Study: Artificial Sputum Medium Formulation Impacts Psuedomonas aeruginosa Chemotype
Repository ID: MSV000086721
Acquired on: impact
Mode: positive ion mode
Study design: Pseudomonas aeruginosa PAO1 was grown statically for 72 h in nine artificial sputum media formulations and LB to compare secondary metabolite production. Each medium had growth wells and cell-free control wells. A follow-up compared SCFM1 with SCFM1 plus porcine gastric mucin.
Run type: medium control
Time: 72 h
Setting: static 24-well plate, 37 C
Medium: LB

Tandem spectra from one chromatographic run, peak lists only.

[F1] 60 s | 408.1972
(96.0457, 9); (128.1070, 100); (129.1102, 14); (133.0607, 34); (175.0713, 9); (183.1093, 11); (188.0711, 7); (194.1160, 8); (196.1283, 7); (212.1286, 8); (213.1230, 8); (225.1218, 11); (229.1190, 11); (230.1378, 25); (246.1488, 9); (253.1209, 8); (261.1217, 8); (271.1308, 12); (288.1544, 15); (289.1609, 12); (324.1606, 9); (354.1687, 9)

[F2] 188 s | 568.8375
(70.0648, 12); (84.0803, 3); (86.0961, 3); (115.0863, 3); (129.1021, 9); (133.0610, 8); (183.1492, 3); (198.1237, 3); (213.0874, 16); (226.1189, 25); (229.1571, 3); (230.1135, 100); (231.1178, 12); (242.1512, 2); (243.1341, 4); (339.2030, 13); (356.2172, 3); (440.2497, 2); (468.2465, 19); (469.2478, 6); (553.3347, 3); (567.3151, 3)

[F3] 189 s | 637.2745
(70.0647, 6); (116.0703, 4); (120.0810, 3); (171.0755, 3); (183.1491, 4); (211.1457, 3); (213.0869, 3); (219.0808, 5); (229.1546, 100); (230.1571, 14); (233.1281, 17); (233.1653, 4); (234.1329, 2); (261.0897, 5); (261.1236, 17); (261.1606, 3); (279.1376, 3); (289.0865, 3); (297.0910, 2); (314.1718, 3); (345.1119, 5); (376.1879, 5)

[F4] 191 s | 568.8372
(70.0647, 11); (84.0809, 3); (86.0965, 4); (115.0864, 3); (129.1018, 10); (133.0610, 8); (183.1496, 3); (197.1279, 3); (198.1231, 6); (213.0872, 15); (226.1186, 25); (227.1217, 4); (228.1727, 2); (230.1134, 100); (231.1166, 11); (243.1360, 4); (329.1802, 2); (339.2031, 14); (340.2045, 3); (468.2458, 20); (469.2488, 5); (553.3397, 3)

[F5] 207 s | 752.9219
(70.0646, 10); (215.1390, 100); (216.1425, 14); (226.1189, 22); (229.1563, 7); (230.1133, 8); (308.1966, 8); (316.1880, 12); (340.1616, 27); (341.1653, 7); (344.1808, 7); (409.2452, 8); (425.2504, 10); (453.2465, 25); (522.2686, 8); (540.2784, 7); (588.3023, 6); (620.3426, 7); (635.3524, 9); (638.3495, 17); (653.3614, 28); (654.3658, 9)

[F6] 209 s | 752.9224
(70.0648, 7); (215.1388, 100); (216.1421, 12); (226.1198, 18); (229.1552, 7); (230.1130, 7); (316.1873, 14); (331.1634, 7); (340.1623, 31); (341.1647, 7); (425.2494, 12); (453.2454, 35); (454.2477, 7); (522.2686, 8); (537.3004, 7); (620.3413, 7); (635.3522, 13); (636.3385, 9); (638.3526, 21); (639.3556, 7); (653.3613, 28); (654.3630, 9)

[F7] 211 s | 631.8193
(70.0643, 19); (155.0818, 15); (180.1020, 6); (183.1497, 12); (211.1457, 9); (213.0884, 14); (217.1338, 7); (230.1136, 100); (231.1160, 8); (245.1274, 6); (313.1561, 7); (328.2240, 10); (329.2271, 7); (337.2236, 19); (341.1539, 9); (343.1655, 11); (365.2188, 10); (371.1610, 17); (372.1643, 5); (399.2055, 7); (609.3423, 7); (615.2804, 6)

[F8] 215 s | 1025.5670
(199.1439, 4); (245.1138, 6); (342.1822, 8); (355.1610, 4); (373.1719, 7); (427.2721, 3); (455.2656, 9); (456.2696, 3); (472.2915, 3); (583.3243, 27); (584.3272, 10); (585.3307, 3); (653.4009, 6); (654.4044, 4); (682.3923, 5); (781.4612, 41); (782.4645, 21); (783.4649, 5); (827.4302, 100); (828.4332, 42); (829.4349, 13); (1025.5676, 90)

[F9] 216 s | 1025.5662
(199.1466, 3); (245.1141, 6); (342.1823, 10); (355.1613, 5); (356.1468, 4); (373.1719, 6); (455.2663, 11); (472.2932, 4); (555.3334, 3); (583.3238, 32); (584.3281, 9); (585.3353, 3); (653.4020, 11); (654.4045, 3); (682.3965, 6); (781.4604, 46); (782.4632, 24); (783.4666, 4); (827.4311, 99); (828.4327, 44); (829.4349, 12); (1025.5670, 100)

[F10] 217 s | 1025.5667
(199.1441, 4); (245.1140, 9); (342.1816, 10); (355.1619, 3); (356.1458, 3); (373.1730, 7); (427.2675, 3); (455.2661, 11); (555.3270, 3); (583.3237, 31); (584.3247, 12); (653.4021, 10); (654.4055, 4); (682.3907, 6); (781.4614, 47); (782.4636, 21); (783.4678, 5); (810.4077, 3); (827.4299, 98); (828.4327, 51); (829.4363, 13); (1025.5673, 100)

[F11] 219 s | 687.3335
(70.0646, 10); (157.0979, 3); (167.0811, 10); (183.1498, 5); (184.1079, 5); (185.0939, 4); (189.0870, 5); (212.1024, 20); (217.0821, 22); (223.1558, 3); (229.1544, 100); (230.1575, 14); (251.1508, 5); (288.1190, 7); (309.1458, 8); (343.1985, 4); (440.2505, 17); (441.2528, 4); (516.2106, 4); (534.2206, 13); (535.2249, 5); (647.3038, 5)

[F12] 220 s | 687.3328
(70.0649, 10); (120.0815, 4); (157.0975, 4); (167.0814, 9); (183.1490, 5); (184.1070, 3); (185.0916, 7); (189.0869, 6); (197.1297, 4); (211.1435, 4); (212.1026, 17); (217.0818, 22); (229.1546, 100); (230.1582, 13); (251.1512, 4); (288.1190, 7); (309.1456, 5); (343.1957, 4); (440.2504, 16); (534.2193, 12); (535.2217, 4); (647.3046, 4)

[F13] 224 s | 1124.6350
(296.1985, 2); (342.1831, 7); (344.1825, 9); (454.2299, 3); (455.2136, 2); (455.2666, 7); (472.2422, 9); (472.2919, 4); (555.3269, 3); (583.3241, 24); (584.3269, 9); (585.3257, 3); (653.4060, 6); (654.4092, 3); (682.3974, 3); (781.4607, 40); (782.4642, 22); (783.4691, 4); (926.4998, 77); (927.5013, 40); (928.5069, 13); (1124.6351, 100)

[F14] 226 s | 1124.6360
(342.1823, 7); (344.1829, 8); (454.2313, 3); (455.2655, 8); (456.2700, 3); (472.2421, 8); (472.2899, 3); (555.3309, 3); (583.3235, 30); (584.3287, 9); (585.3285, 4); (653.4017, 7); (654.4020, 3); (682.3920, 4); (781.4604, 47); (782.4630, 18); (783.4689, 4); (926.4980, 82); (927.5012, 39); (928.5027, 12); (929.5074, 3); (1124.6351, 100)

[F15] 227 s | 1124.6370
(342.1815, 6); (344.1828, 9); (454.2301, 3); (455.2656, 9); (472.2401, 9); (472.2914, 3); (555.3328, 2); (583.3247, 25); (584.3284, 8); (585.3279, 3); (653.4016, 7); (654.4037, 3); (682.3951, 3); (781.4600, 45); (782.4636, 18); (783.4667, 5); (909.4756, 2); (926.4980, 69); (927.5018, 41); (928.5045, 11); (929.5064, 2); (1124.6364, 100)

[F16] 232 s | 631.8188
(70.0648, 10); (127.0870, 4); (133.0611, 5); (155.0824, 10); (183.1499, 11); (213.0867, 13); (217.1333, 11); (229.1576, 6); (230.1136, 100); (231.1169, 13); (240.1709, 5); (245.1292, 12); (252.1356, 7); (277.1544, 5); (305.1507, 7); (337.2234, 25); (338.2258, 4); (361.1754, 9); (365.2184, 17); (399.2034, 12); (581.3411, 4); (609.3429, 8)

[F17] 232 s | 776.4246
(70.0649, 11); (197.1275, 7); (229.1549, 16); (230.1130, 24); (242.1504, 5); (244.1315, 6); (245.1128, 100); (246.1186, 15); (296.1951, 9); (331.1620, 7); (342.1802, 15); (344.1881, 7); (395.2649, 11); (397.2474, 7); (455.2684, 14); (496.3149, 7); (530.3005, 6); (555.3289, 6); (583.3293, 23); (584.3322, 8); (707.4103, 9); (725.4213, 20)

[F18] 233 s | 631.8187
(70.0645, 15); (133.0605, 5); (155.0822, 14); (183.1492, 14); (213.0863, 13); (217.1333, 9); (229.1552, 8); (230.1134, 100); (231.1171, 8); (245.1278, 6); (252.1348, 10); (277.1562, 5); (305.1486, 5); (337.2241, 22); (338.2278, 4); (343.1683, 4); (361.1756, 8); (365.2175, 17); (399.2026, 10); (549.2708, 5); (609.3427, 6); (610.3428, 3)

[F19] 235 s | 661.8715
(70.0651, 25); (169.1345, 11); (195.1090, 10); (199.1089, 13); (227.1032, 10); (229.1550, 23); (230.1164, 20); (244.1313, 18); (245.1138, 100); (246.1168, 24); (296.1962, 19); (298.1788, 18); (299.1794, 10); (342.1812, 14); (344.1866, 14); (395.2654, 10); (397.2512, 14); (427.2706, 17); (455.2688, 15); (478.3046, 10); (496.3120, 19); (583.3250, 23)

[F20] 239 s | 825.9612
(70.0646, 20); (169.1335, 12); (197.1291, 25); (199.1095, 14); (227.1048, 27); (229.1544, 17); (230.1142, 28); (244.1299, 18); (245.1140, 11); (296.1969, 17); (331.1626, 20); (342.1808, 12); (344.1821, 100); (395.2613, 16); (496.3170, 13); (583.3226, 43); (584.3342, 21); (626.3497, 16); (682.3901, 13); (707.4086, 18); (725.4221, 36); (726.4206, 17)

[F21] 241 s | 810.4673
(70.0645, 10); (120.0819, 5); (183.1528, 8); (196.1185, 4); (197.1309, 5); (199.1107, 4); (200.1390, 8); (211.1405, 7); (212.1031, 4); (213.1239, 5); (215.1388, 11); (228.1368, 5); (229.1574, 6); (230.1134, 7); (245.1161, 4); (263.1405, 24); (342.1821, 6); (360.1926, 100); (361.1960, 17); (409.2516, 4); (498.2761, 4); (638.3535, 5)

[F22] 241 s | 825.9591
(70.0652, 9); (197.1280, 17); (199.1088, 13); (227.1029, 42); (229.1198, 16); (230.1120, 21); (247.1306, 8); (296.1980, 21); (331.1633, 12); (342.1805, 10); (344.1812, 100); (345.1846, 17); (395.2638, 8); (455.2617, 12); (472.2922, 8); (496.3152, 10); (583.3239, 30); (584.3288, 9); (626.3486, 11); (707.4081, 18); (725.4205, 41); (726.4250, 17)

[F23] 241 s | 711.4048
(86.0949, 15); (118.0859, 10); (120.0817, 16); (197.1288, 12); (199.1099, 20); (200.1402, 21); (227.1021, 47); (229.1186, 21); (229.1567, 19); (244.1280, 9); (245.1241, 14); (247.1263, 15); (298.1769, 24); (342.1803, 11); (344.1818, 100); (345.1838, 17); (366.0954, 53); (397.2450, 32); (428.2177, 10); (455.2675, 12); (496.3156, 20); (583.3269, 33)

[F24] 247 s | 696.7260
(86.0977, 12); (155.1181, 11); (169.1311, 14); (183.1144, 18); (200.1394, 38); (201.1448, 11); (211.1440, 11); (215.1400, 17); (217.1372, 13); (227.1046, 16); (228.1341, 27); (229.1573, 11); (230.1194, 10); (245.1148, 100); (246.1170, 14); (342.1816, 36); (427.2708, 11); (455.2695, 16); (456.2632, 11); (583.3248, 47); (584.3268, 17); (638.3492, 16)

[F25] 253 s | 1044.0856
(148.0583, 3); (228.1374, 4); (245.1133, 100); (246.1158, 12); (247.1151, 5); (342.1820, 8); (344.1855, 3); (455.2646, 8); (472.3030, 3); (535.3231, 3); (583.3258, 23); (584.3293, 11); (638.3564, 4); (683.3979, 4); (827.4319, 34); (828.4365, 19); (829.4432, 6); (865.4802, 4); (866.4904, 4); (926.5003, 3); (927.5038, 4); (1032.6110, 7)

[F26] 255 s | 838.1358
(70.0649, 11); (86.0974, 6); (101.0720, 6); (126.0575, 8); (197.1299, 10); (229.1549, 8); (245.1128, 100); (246.1177, 14); (340.1638, 11); (342.1836, 14); (453.2435, 8); (455.2650, 7); (583.3263, 28); (584.3289, 9); (620.3431, 9); (636.3430, 7); (638.3468, 12); (653.3688, 13); (654.3659, 8); (760.4340, 6); (827.4360, 16); (828.4457, 11)

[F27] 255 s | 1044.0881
(70.0654, 5); (227.1034, 5); (229.1569, 5); (242.1485, 4); (245.1139, 100); (246.1194, 7); (274.0891, 4); (296.2079, 4); (344.1838, 5); (427.2712, 6); (472.2881, 5); (555.3369, 6); (583.3244, 27); (584.3269, 5); (682.3851, 5); (827.4268, 21); (828.4362, 13); (829.4384, 8); (865.4754, 5); (866.4711, 4); (926.5076, 6); (1032.6091, 4)

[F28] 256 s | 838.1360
(70.0632, 7); (72.0789, 7); (86.0984, 7); (101.0740, 8); (120.0830, 8); (195.1150, 7); (227.1013, 10); (245.1146, 100); (246.1167, 16); (295.1906, 7); (342.1876, 7); (343.1854, 6); (427.2708, 9); (453.2483, 18); (455.2657, 17); (583.3268, 28); (584.3299, 12); (635.3595, 9); (638.3561, 9); (639.3636, 8); (653.3642, 19); (827.4276, 23)

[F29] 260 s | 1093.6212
(199.1091, 8); (227.1035, 17); (228.1332, 8); (229.1198, 4); (247.1286, 11); (308.1983, 4); (342.1799, 9); (344.1822, 100); (345.1866, 13); (457.2758, 4); (472.2362, 6); (583.3223, 19); (584.3293, 8); (585.3316, 8); (809.4285, 4); (865.4819, 6); (926.5042, 28); (927.5037, 21); (928.5142, 8); (1026.5801, 4); (1032.6121, 8); (1033.6208, 5)

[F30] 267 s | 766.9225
(169.1348, 33); (199.1074, 26); (217.1334, 17); (227.1042, 45); (229.1179, 19); (245.1179, 33); (296.2003, 25); (310.1415, 18); (342.1824, 19); (344.1805, 73); (345.1903, 38); (381.2150, 40); (382.2151, 21); (409.2101, 100); (410.2116, 30); (427.2690, 18); (455.2705, 36); (480.2837, 32); (508.2774, 72); (509.2827, 30); (583.3285, 69); (710.4252, 18)

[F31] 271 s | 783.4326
(86.0973, 14); (169.1346, 15); (197.1270, 14); (199.1080, 28); (200.1384, 13); (217.1351, 17); (227.1020, 41); (229.1195, 17); (242.1514, 16); (270.1438, 12); (308.1958, 14); (326.1678, 13); (342.1812, 16); (344.1822, 100); (409.2447, 15); (427.2704, 19); (455.2688, 15); (472.2930, 11); (583.3253, 34); (584.3306, 23); (620.3494, 13); (638.3522, 19)

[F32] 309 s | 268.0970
(67.0519, 6); (93.0722, 6); (110.0695, 4); (117.0664, 6); (135.0802, 5); (136.0626, 5); (136.9935, 5); (145.0997, 5); (149.0942, 6); (149.1363, 5); (159.0693, 5); (184.1127, 78); (185.1205, 6); (205.9992, 6); (210.0805, 8); (212.1071, 53); (213.1149, 12); (233.1333, 5); (240.1048, 8); (250.1711, 5); (268.0989, 100)

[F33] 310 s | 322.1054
(86.0954, 7); (95.0479, 6); (104.9964, 10); (105.0410, 7); (119.0867, 6); (139.0557, 6); (160.9911, 14); (161.0608, 7); (179.0029, 7); (184.0747, 7); (195.0434, 9); (205.0874, 8); (210.0558, 12); (211.0645, 6); (212.0903, 7); (212.8453, 6); (213.1118, 7); (214.0853, 7); (215.1252, 7); (240.1343, 7); (242.1166, 7); (322.1051, 100)

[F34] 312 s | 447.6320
(139.0728, 5); (217.1341, 6); (240.0730, 4); (241.1404, 6); (268.0972, 78); (269.1006, 20); (280.0649, 24); (281.0725, 8); (298.0729, 15); (305.0820, 100); (306.0848, 17); (307.0765, 5); (314.0289, 6); (314.0864, 73); (315.0882, 10); (316.0847, 16); (324.0521, 9); (324.3798, 4); (325.0674, 7); (330.0739, 6); (342.0648, 5); (346.0538, 4)

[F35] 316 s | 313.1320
(91.0570, 7); (146.0951, 5); (149.0622, 8); (157.0835, 8); (158.0897, 6); (158.9041, 5); (160.1189, 7); (191.0012, 5); (191.0597, 5); (210.0856, 11); (212.0717, 5); (214.0877, 36); (215.0893, 16); (219.0822, 9); (238.0870, 100); (239.0935, 10); (242.1171, 67); (243.1174, 6); (266.0850, 9); (268.0949, 8); (287.1767, 5); (311.1563, 6)

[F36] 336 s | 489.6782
(242.1180, 2); (268.0979, 28); (269.1027, 6); (280.0648, 5); (298.0764, 5); (305.0821, 11); (314.0887, 14); (316.0832, 2); (319.0973, 33); (320.0984, 3); (328.1027, 27); (333.1129, 100); (334.1163, 5); (335.1098, 4); (336.1221, 2); (342.1174, 56); (343.1227, 8); (344.1137, 2); (370.0961, 5); (388.1066, 3); (430.1211, 3); (489.6788, 14)

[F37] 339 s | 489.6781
(268.0967, 22); (280.0653, 3); (298.0770, 2); (305.0814, 12); (314.0871, 13); (316.0848, 2); (319.0967, 33); (320.1002, 3); (328.1024, 22); (329.1043, 3); (333.1126, 100); (334.1152, 7); (342.1178, 58); (343.1201, 7); (370.0960, 4); (388.1052, 3); (489.6780, 13)

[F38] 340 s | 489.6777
(268.0969, 24); (269.1015, 3); (280.0642, 5); (298.0773, 5); (305.0806, 13); (314.0863, 17); (316.0858, 2); (319.0969, 38); (320.0989, 3); (324.0536, 2); (328.1019, 29); (329.1052, 4); (333.1122, 100); (334.1157, 12); (335.1098, 2); (342.1174, 68); (343.1220, 6); (370.0978, 5); (489.6777, 13)

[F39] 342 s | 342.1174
(184.1127, 8); (212.1087, 16); (213.1089, 5); (241.1094, 4); (268.0974, 100); (269.1002, 14); (285.1001, 3); (288.0542, 3); (296.0419, 2); (298.0494, 5); (313.1333, 6); (316.0483, 2); (326.0452, 7); (328.0399, 4); (330.0345, 2); (340.3553, 2)

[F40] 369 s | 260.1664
(97.9881, 8); (98.9750, 68); (99.9803, 8); (105.0327, 7); (117.9881, 8); (121.1001, 6); (140.0060, 6); (144.9631, 13); (146.0702, 12); (149.1343, 7); (151.9856, 9); (152.9655, 5); (152.9928, 6); (158.0143, 6); (158.9986, 16); (165.0170, 7); (170.0707, 6); (175.0648, 45); (175.9889, 6); (176.0748, 10); (188.0731, 9); (260.1648, 100)

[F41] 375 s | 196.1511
(81.0698, 7); (93.0356, 7); (95.0478, 12); (113.0725, 6); (113.9506, 14); (121.0307, 13); (128.9702, 6); (132.9587, 10); (144.9538, 8); (149.0604, 14); (152.0497, 6); (153.1309, 8); (156.8927, 6); (167.0698, 13); (169.0773, 100); (170.0791, 33); (171.0409, 8); (171.9293, 6); (179.0598, 52)

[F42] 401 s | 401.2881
(94.0726, 3); (105.0699, 3); (117.9555, 3); (122.0828, 4); (159.9716, 5); (161.0948, 3); (167.1024, 2); (184.0719, 6); (189.0523, 3); (189.9951, 3); (200.8952, 3); (201.9436, 3); (210.0821, 3); (236.0558, 3); (283.2640, 14); (284.2695, 4); (319.9740, 3); (330.9825, 3); (343.0512, 3); (357.0689, 3); (399.2295, 3); (401.2874, 100)

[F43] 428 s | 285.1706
(84.0447, 5); (118.9982, 11); (121.0131, 100); (122.0138, 27); (123.0118, 5); (129.9982, 12); (135.0327, 7); (137.0090, 73); (138.0118, 7); (139.0077, 7); (152.0597, 6); (153.0117, 8); (155.0074, 6); (167.8607, 5); (171.0143, 5); (174.0955, 8); (174.9900, 6); (175.0668, 9); (223.0832, 7); (230.0785, 6); (242.0806, 6); (268.1039, 5)

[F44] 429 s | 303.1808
(118.9977, 10); (119.9973, 3); (121.0134, 100); (121.0378, 3); (122.0127, 15); (133.0676, 3); (137.0089, 38); (139.0022, 3); (151.0982, 3); (153.0057, 3); (153.9935, 3); (171.0105, 3); (171.0472, 4); (192.0013, 3); (203.0930, 27); (204.0953, 5); (219.0886, 6); (221.1025, 4); (240.2365, 4); (285.1707, 12); (286.1755, 6); (303.1853, 4)

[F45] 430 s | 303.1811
(95.0881, 4); (98.9771, 5); (104.9862, 6); (105.9821, 4); (118.9979, 8); (121.0135, 100); (125.0791, 5); (126.0988, 4); (135.0564, 4); (137.0086, 34); (139.0170, 4); (149.1521, 5); (153.0044, 4); (160.9872, 4); (175.9806, 4); (184.8916, 6); (203.0931, 13); (204.0941, 8); (219.0865, 7); (220.8786, 4); (221.1055, 5); (303.1803, 7)

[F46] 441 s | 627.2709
(209.0841, 8); (210.0903, 6); (238.0903, 9); (242.1159, 7); (265.0760, 13); (266.0804, 13); (267.0854, 16); (268.0968, 100); (269.1027, 9); (270.1048, 7); (312.1225, 7); (313.1318, 8); (314.1396, 35); (315.1413, 11); (316.1509, 6); (535.1865, 49); (536.1894, 15); (579.2127, 6); (581.2278, 79); (582.2358, 25); (583.2319, 7); (627.2731, 21)

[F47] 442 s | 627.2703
(209.0854, 5); (210.0868, 5); (237.0779, 9); (238.0865, 10); (239.0931, 6); (240.1039, 5); (242.1188, 6); (265.0745, 13); (266.0804, 10); (267.0903, 26); (268.0966, 100); (269.0998, 21); (284.8499, 5); (313.1291, 12); (314.1398, 51); (525.8979, 5); (535.1876, 57); (536.1920, 35); (581.2276, 99); (582.2343, 39); (583.2418, 7); (627.2694, 18)

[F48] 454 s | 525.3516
(86.1043, 6); (149.1346, 5); (152.1101, 4); (156.0735, 4); (163.1115, 4); (177.0010, 4); (180.0325, 4); (180.1187, 4); (184.0766, 5); (202.8658, 5); (236.9107, 4); (264.1257, 4); (268.0989, 6); (294.1339, 4); (307.1927, 4); (311.3037, 4); (335.1515, 4); (360.1241, 4); (381.2367, 4); (389.2582, 5); (523.6046, 5); (525.3503, 100)

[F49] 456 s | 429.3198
(83.0839, 4); (95.0878, 6); (112.0503, 5); (146.0686, 5); (146.1174, 4); (167.0026, 5); (173.0150, 5); (179.1060, 4); (185.0798, 5); (191.0275, 5); (228.0723, 5); (241.1479, 5); (247.2438, 5); (249.0345, 6); (302.2187, 4); (311.2667, 4); (311.2947, 19); (312.3000, 9); (312.8170, 5); (316.1585, 5); (324.3262, 5); (429.3194, 100)

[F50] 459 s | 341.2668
(96.0914, 5); (110.1041, 7); (113.0342, 6); (121.0656, 6); (128.0578, 6); (129.0700, 5); (137.1371, 7); (140.9688, 6); (163.1498, 7); (194.1934, 5); (198.1846, 6); (210.0808, 19); (223.1561, 5); (225.0530, 7); (240.2301, 15); (257.9019, 8); (339.2048, 5); (341.2655, 100)

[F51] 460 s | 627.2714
(209.0835, 7); (211.1011, 9); (242.1200, 11); (265.0753, 6); (266.0792, 10); (267.0890, 17); (268.0984, 23); (269.0985, 6); (270.1133, 27); (310.1078, 7); (312.1238, 100); (313.1271, 15); (314.1395, 43); (315.1447, 14); (316.1531, 7); (317.1569, 6); (525.9026, 7); (535.1900, 8); (581.2297, 58); (582.2350, 25); (583.2323, 7); (627.2711, 40)

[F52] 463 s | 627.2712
(209.0823, 11); (211.0993, 15); (238.0857, 6); (242.1176, 8); (265.0735, 16); (267.0922, 12); (268.0972, 25); (270.1126, 12); (312.1237, 36); (313.1252, 13); (314.1404, 20); (315.1457, 7); (316.1581, 5); (525.8999, 5); (526.8999, 6); (535.1887, 22); (536.1978, 12); (543.9166, 5); (581.2289, 100); (582.2334, 33); (583.2418, 13); (627.2684, 26)

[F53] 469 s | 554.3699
(117.0992, 4); (132.9876, 3); (157.1053, 3); (158.8964, 4); (161.1007, 3); (175.1299, 3); (224.0669, 3); (227.0981, 2); (233.0780, 3); (240.1026, 3); (245.1173, 3); (316.2142, 2); (323.2468, 3); (324.1416, 3); (375.0888, 3); (432.2904, 3); (469.3383, 5); (554.3733, 100)

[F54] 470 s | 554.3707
(119.0850, 3); (167.0779, 3); (175.1271, 3); (182.0828, 2); (184.0787, 2); (232.0597, 3); (242.1193, 3); (264.1693, 2); (290.1326, 3); (292.2256, 3); (294.1719, 3); (296.1161, 3); (304.9643, 2); (305.1403, 3); (336.2361, 4); (357.2321, 2); (362.0447, 3); (382.2606, 3); (465.2378, 2); (505.3315, 3); (552.3812, 3); (554.3713, 100)

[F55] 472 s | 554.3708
(80.9473, 4); (117.0911, 4); (184.9339, 2); (190.1542, 3); (197.0754, 3); (203.0295, 3); (244.1395, 2); (292.9305, 2); (293.1164, 2); (294.1526, 2); (308.1642, 3); (321.1690, 2); (363.1657, 4); (365.1001, 2); (380.3081, 2); (381.2187, 3); (387.2007, 3); (388.2488, 3); (396.6538, 3); (400.0570, 2); (504.0430, 2); (554.3716, 100)

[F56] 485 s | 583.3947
(107.9735, 3); (123.0814, 3); (135.0821, 3); (157.1205, 5); (169.0453, 3); (180.0741, 3); (189.0154, 3); (251.1307, 3); (258.1142, 4); (283.2577, 3); (311.2968, 4); (331.1172, 3); (341.3070, 3); (357.8661, 3); (373.1505, 4); (393.0471, 3); (422.2184, 3); (525.9066, 5); (526.8987, 5); (537.2419, 3); (581.3235, 3); (583.3937, 100)

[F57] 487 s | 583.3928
(84.0812, 2); (129.1021, 2); (199.1365, 2); (223.1418, 3); (237.0798, 2); (244.9546, 2); (250.1113, 2); (265.2012, 2); (271.1156, 2); (308.0541, 2); (317.2008, 3); (387.1827, 2); (447.2968, 5); (505.3389, 2); (522.9685, 3); (525.8890, 3); (538.2609, 2); (560.9349, 3); (561.9131, 3); (564.1844, 2); (567.2515, 3); (583.3928, 100)

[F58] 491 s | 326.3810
(83.0851, 5); (149.0901, 5); (159.0648, 6); (184.2090, 7); (184.8904, 11); (186.2244, 27); (186.9949, 5); (234.1171, 5); (241.1623, 5); (280.0815, 5); (286.1772, 5); (290.1056, 5); (310.3158, 5); (326.3775, 100)

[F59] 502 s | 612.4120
(99.0772, 3); (118.1008, 4); (131.1189, 3); (135.0017, 3); (157.1213, 3); (164.1039, 3); (178.8847, 3); (205.1236, 3); (237.1140, 3); (248.0965, 3); (248.1284, 3); (283.2683, 4); (297.2035, 3); (300.9011, 3); (350.0173, 3); (371.2390, 3); (383.1910, 3); (421.2873, 3); (447.2848, 3); (478.3307, 3); (527.9957, 3); (612.4158, 100)

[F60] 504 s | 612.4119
(123.0395, 2); (123.0817, 2); (156.0772, 2); (181.1237, 2); (197.1247, 2); (202.0999, 2); (235.0553, 2); (253.9705, 2); (268.0998, 2); (283.1495, 2); (283.2633, 2); (313.2008, 2); (356.2150, 2); (366.1301, 2); (381.1104, 2); (389.2582, 2); (411.2501, 2); (506.3330, 2); (552.3718, 3); (583.8920, 2); (610.3651, 3); (612.4119, 100)

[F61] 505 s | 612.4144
(84.0826, 4); (118.0922, 3); (136.0626, 2); (156.1146, 2); (157.1274, 3); (159.1385, 3); (174.0145, 2); (175.1316, 3); (186.1243, 2); (224.0694, 2); (226.1789, 2); (229.1585, 2); (232.0586, 4); (279.1346, 2); (283.2668, 4); (339.7876, 3); (345.1456, 2); (372.2586, 2); (390.2459, 2); (547.9075, 3); (610.3751, 4); (612.4148, 100)

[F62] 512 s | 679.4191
(81.0698, 1); (139.1113, 1); (184.0729, 4); (184.8913, 1); (199.1855, 1); (204.0808, 1); (205.0740, 1); (211.0824, 1); (237.0701, 1); (240.1313, 1); (248.9024, 1); (271.1044, 1); (283.1150, 1); (323.1772, 1); (323.2630, 1); (357.9313, 1); (419.2408, 1); (428.2858, 1); (548.3297, 1); (677.3975, 1); (677.4779, 1); (679.4178, 100)

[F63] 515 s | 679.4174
(184.0715, 11); (185.0783, 4); (209.0837, 2); (263.1287, 2); (265.0087, 2); (265.9708, 3); (269.1436, 2); (271.1850, 2); (316.2339, 2); (325.1052, 2); (335.3013, 2); (338.9463, 2); (351.9343, 2); (391.0235, 3); (466.3385, 2); (475.2988, 2); (524.1317, 2); (543.0740, 2); (603.4619, 2); (623.4764, 2); (677.4102, 3); (679.4193, 100)
